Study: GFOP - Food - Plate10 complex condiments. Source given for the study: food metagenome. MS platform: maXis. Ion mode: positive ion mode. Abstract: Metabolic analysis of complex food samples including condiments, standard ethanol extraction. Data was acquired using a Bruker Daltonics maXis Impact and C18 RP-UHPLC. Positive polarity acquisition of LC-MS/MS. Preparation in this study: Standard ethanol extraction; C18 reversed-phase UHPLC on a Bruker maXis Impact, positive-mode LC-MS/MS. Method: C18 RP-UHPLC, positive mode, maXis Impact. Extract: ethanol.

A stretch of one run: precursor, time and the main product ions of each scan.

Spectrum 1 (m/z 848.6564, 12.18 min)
848.657 | 999; 641.508 | 13; 307.254 | 19

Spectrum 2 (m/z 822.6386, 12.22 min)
822.642 | 999; 687.552 | 26; 646.609 | 32; 628.610 | 34; 282.280 | 19; 265.272 | 20; 264.267 | 72; 252.271 | 28

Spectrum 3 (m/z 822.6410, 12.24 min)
822.643 | 999; 819.582 | 16; 809.664 | 15; 646.617 | 36; 628.600 | 38; 282.284 | 20; 264.271 | 65; 252.272 | 20

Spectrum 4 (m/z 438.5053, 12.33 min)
438.504 | 999; 436.490 | 48

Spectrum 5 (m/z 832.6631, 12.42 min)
832.663 | 999; 661.536 | 10

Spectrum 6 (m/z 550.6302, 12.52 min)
550.630 | 999

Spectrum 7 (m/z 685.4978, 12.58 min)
619.522 | 92; 618.513 | 460; 617.513 | 999; 383.310 | 32

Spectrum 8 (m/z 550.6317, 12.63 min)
550.629 | 999; 550.469 | 39

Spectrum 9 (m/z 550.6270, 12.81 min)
550.630 | 999; 115.963 | 50

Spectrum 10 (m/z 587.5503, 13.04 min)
587.549 | 999; 587.479 | 42
